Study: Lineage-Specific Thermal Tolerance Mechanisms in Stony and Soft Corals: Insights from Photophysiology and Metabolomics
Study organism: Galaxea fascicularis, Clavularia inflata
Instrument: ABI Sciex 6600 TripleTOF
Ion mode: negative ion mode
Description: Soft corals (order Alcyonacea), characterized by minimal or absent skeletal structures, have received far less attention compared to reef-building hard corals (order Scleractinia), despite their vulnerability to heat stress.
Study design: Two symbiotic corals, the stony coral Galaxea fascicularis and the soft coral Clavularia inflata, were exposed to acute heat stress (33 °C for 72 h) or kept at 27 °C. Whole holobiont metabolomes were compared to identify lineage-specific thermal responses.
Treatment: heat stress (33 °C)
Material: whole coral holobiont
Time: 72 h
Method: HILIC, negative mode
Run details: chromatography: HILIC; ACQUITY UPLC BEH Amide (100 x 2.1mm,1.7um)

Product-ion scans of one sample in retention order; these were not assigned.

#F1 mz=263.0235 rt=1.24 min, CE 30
mz,intensity
59.015,29
61.989,8
118.984,52
186.021,52
222.971,100

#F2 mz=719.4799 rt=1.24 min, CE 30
mz,intensity
593.242,100

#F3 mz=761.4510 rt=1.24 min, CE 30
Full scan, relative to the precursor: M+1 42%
mz,intensity
761.452,100

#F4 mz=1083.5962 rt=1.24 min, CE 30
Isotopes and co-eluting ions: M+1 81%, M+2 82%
mz,intensity
125.035,32
379.122,13
397.125,34
655.350,18
655.373,12
673.340,48
681.344,48
699.355,31
700.363,6
957.542,50
957.575,100
1083.581,23

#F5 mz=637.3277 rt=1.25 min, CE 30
mz,intensity
125.036,22
513.256,2
555.278,5
593.240,100

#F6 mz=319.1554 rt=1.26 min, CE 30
mz,intensity
61.991,47
96.964,25
157.119,100

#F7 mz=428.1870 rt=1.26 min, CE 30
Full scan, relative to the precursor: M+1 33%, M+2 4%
mz,intensity
61.989,100
122.978,3

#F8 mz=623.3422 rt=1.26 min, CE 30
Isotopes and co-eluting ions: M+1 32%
mz,intensity
59.013,9
253.088,12
283.241,36
327.229,100
515.260,3
579.243,85

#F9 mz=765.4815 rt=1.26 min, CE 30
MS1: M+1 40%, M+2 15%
mz,intensity
765.480,100

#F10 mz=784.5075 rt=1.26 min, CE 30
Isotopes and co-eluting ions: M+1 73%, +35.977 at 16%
mz,intensity
765.481,100
784.514,7

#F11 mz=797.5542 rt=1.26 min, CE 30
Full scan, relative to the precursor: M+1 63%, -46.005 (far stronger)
mz,intensity
179.051,8
179.061,8
723.536,6
737.210,11
737.239,23
737.536,100
737.564,23
737.616,17
750.564,40
751.530,14
751.569,43
780.460,6
797.561,59

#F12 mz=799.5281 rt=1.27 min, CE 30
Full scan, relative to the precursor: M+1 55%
mz,intensity
61.989,61
243.169,4
275.200,15
725.559,14
739.498,18
739.542,11
752.574,18
799.531,100

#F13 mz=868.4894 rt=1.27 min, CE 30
mz,intensity
61.988,2
116.926,55
117.016,3
117.028,10
794.536,43
794.576,100
808.615,75
818.589,44

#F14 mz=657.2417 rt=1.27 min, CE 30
mz,intensity
147.014,3
253.098,3
277.214,6
577.244,100
657.245,8

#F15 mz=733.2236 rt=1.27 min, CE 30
mz,intensity
125.037,23
531.173,41
607.179,100
657.490,62
657.508,20

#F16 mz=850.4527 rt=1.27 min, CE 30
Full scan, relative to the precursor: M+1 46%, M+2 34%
mz,intensity
98.023,2
765.480,39
776.537,6
776.560,36
776.581,15
850.455,100

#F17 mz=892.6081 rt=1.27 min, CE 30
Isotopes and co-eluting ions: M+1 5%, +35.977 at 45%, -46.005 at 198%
mz,intensity
125.036,64
818.581,100
850.418,15
892.619,30

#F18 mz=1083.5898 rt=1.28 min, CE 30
mz,intensity
122.973,7
125.035,26
275.205,10
301.215,24
379.123,17
397.131,10
655.324,13
655.353,35
699.373,10
903.528,15
935.578,40
935.642,23
957.554,100
957.605,12

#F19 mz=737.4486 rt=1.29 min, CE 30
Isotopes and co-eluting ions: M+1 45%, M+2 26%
mz,intensity
179.054,1
557.477,2
735.090,1
737.451,100

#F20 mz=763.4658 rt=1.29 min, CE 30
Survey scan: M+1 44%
mz,intensity
763.468,100

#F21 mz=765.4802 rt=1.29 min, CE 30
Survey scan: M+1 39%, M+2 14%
mz,intensity
763.472,1
765.481,100

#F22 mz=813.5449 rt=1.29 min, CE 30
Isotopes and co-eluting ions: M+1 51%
mz,intensity
61.989,27
753.576,5
765.484,100
813.554,7

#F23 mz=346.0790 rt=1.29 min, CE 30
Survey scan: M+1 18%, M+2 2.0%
mz,intensity
44.999,6
61.989,19
65.998,31
71.012,12
97.028,9
112.040,100
124.011,21
125.031,7
126.024,18
136.041,26
139.039,15
148.042,15
152.000,68
186.040,13

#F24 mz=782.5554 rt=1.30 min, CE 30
mz,intensity
119.035,7
303.220,17
602.557,78
736.488,18
736.529,100
736.566,27
764.506,46

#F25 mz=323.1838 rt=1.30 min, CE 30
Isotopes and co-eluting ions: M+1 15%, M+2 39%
mz,intensity
71.051,26
95.052,30
116.933,22
163.105,39
227.199,100

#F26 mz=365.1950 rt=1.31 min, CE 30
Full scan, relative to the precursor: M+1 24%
mz,intensity
95.049,3
97.027,6
127.079,4
137.060,7
139.073,5
141.089,6
155.071,5
161.099,3
175.115,4
177.137,3
220.116,9
277.170,3
303.273,4
347.258,100

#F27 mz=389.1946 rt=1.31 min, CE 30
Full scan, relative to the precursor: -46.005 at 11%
mz,intensity
59.014,100
227.203,41

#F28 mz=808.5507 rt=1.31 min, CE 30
mz,intensity
179.052,4
568.466,6
748.530,100
808.540,3

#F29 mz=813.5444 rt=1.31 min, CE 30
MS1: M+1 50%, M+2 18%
mz,intensity
61.989,100
750.533,3
752.574,2
753.563,20
813.547,26

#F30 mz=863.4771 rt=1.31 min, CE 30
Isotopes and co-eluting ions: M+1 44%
mz,intensity
737.550,1
860.743,1
863.480,100

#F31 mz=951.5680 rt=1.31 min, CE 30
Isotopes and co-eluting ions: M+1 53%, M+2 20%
mz,intensity
539.215,1
863.443,1
863.487,4
919.549,9
919.670,1
951.571,100

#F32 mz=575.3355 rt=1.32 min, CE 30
mz,intensity
61.988,100
253.090,27
275.203,19
277.209,3
277.224,9
279.231,47

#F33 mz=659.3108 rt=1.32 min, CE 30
mz,intensity
99.007,3
147.013,4
147.026,5
577.244,100
579.239,28

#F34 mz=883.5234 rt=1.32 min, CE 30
mz,intensity
61.988,5
275.197,2
379.133,9
397.129,27
655.323,19
750.539,28
750.570,20
750.626,7
751.549,13
808.617,14
809.574,17
809.623,100
810.626,14

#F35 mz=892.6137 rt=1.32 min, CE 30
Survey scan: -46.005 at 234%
mz,intensity
125.034,58
141.021,31
379.242,28
380.252,17
772.531,100
818.555,45
818.573,25
865.568,42

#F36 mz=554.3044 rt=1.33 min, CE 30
mz,intensity
41.998,8
61.990,85
142.007,57
275.197,90
275.206,100

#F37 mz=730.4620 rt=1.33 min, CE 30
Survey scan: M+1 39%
mz,intensity
311.183,3
730.465,100

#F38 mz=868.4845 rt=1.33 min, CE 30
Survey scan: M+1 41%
mz,intensity
61.989,7
99.924,9
116.926,62
117.016,2
750.558,6
794.538,9
794.573,100
808.615,19

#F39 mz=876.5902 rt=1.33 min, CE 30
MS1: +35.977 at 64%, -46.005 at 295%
mz,intensity
122.975,4
750.547,100
774.534,13
802.547,7
814.594,13
876.595,10

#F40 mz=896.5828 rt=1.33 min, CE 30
mz,intensity
331.263,7
822.592,100
822.628,9

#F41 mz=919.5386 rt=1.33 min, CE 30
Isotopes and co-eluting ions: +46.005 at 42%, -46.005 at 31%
mz,intensity
919.518,100
919.548,98
919.581,24

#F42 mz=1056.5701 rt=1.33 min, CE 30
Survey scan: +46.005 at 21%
mz,intensity
307.183,46
748.543,100

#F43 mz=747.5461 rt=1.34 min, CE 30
mz,intensity
255.233,41
281.250,78
556.473,21
736.514,29
736.548,100

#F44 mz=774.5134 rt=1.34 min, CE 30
mz,intensity
89.026,1
179.053,2
303.238,4
556.475,3
570.476,6
570.504,8
714.566,2
736.514,9
736.542,15
738.537,7
750.511,6
750.556,40
750.608,6
774.519,100

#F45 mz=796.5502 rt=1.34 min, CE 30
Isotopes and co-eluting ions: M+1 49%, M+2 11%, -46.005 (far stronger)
mz,intensity
556.463,3
736.535,100
750.548,15
796.545,2

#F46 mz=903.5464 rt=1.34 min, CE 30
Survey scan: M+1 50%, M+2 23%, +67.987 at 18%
mz,intensity
736.537,1
759.442,1
903.550,100

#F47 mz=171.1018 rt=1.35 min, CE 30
mz,intensity
59.013,6
79.957,9
96.959,100

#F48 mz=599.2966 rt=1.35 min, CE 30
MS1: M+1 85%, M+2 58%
mz,intensity
87.008,31
253.094,52
302.208,100
303.213,86
303.248,29
599.289,40

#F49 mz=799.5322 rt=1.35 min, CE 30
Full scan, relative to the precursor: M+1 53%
mz,intensity
61.989,100
725.519,3
739.544,12
748.549,5
753.574,3
799.529,29

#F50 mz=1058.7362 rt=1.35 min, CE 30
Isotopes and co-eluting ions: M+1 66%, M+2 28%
mz,intensity
307.187,10
749.569,3
750.553,100
750.641,3

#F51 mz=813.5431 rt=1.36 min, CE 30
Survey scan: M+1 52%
mz,intensity
61.989,100
750.539,4
752.556,4
753.564,19
813.546,36

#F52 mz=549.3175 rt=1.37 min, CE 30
mz,intensity
253.096,43
253.217,100

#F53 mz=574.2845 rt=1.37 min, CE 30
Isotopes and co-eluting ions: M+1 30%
mz,intensity
61.989,100
253.090,7
254.095,3
277.212,18
278.217,18

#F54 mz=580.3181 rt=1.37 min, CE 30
mz,intensity
61.990,82
253.091,100
301.208,36
468.236,45

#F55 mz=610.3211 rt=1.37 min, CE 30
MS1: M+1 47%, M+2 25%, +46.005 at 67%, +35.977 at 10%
mz,intensity
45.001,11
61.989,26
98.025,64
328.230,49
534.170,100
536.385,38

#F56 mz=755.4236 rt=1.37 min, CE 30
mz,intensity
119.034,3
253.220,55
519.260,100

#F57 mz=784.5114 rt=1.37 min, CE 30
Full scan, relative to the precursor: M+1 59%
mz,intensity
87.010,1
586.483,2
737.533,3
738.505,1
748.520,16
748.545,22
749.037,1
751.555,4
784.510,100

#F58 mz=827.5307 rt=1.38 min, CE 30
mz,intensity
61.989,4
335.219,3
737.553,5
750.533,9
750.561,27
751.546,4
753.568,100
753.617,3
810.622,3

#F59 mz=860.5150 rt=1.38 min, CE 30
mz,intensity
61.989,4
122.973,9
349.197,4
748.536,100
753.545,9
772.512,10
786.600,30
808.633,15
827.611,13
828.574,23
860.521,3

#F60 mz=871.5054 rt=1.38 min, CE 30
mz,intensity
61.988,8
119.949,11
119.978,42
307.192,93
772.520,67
811.626,96
811.655,90
871.512,100
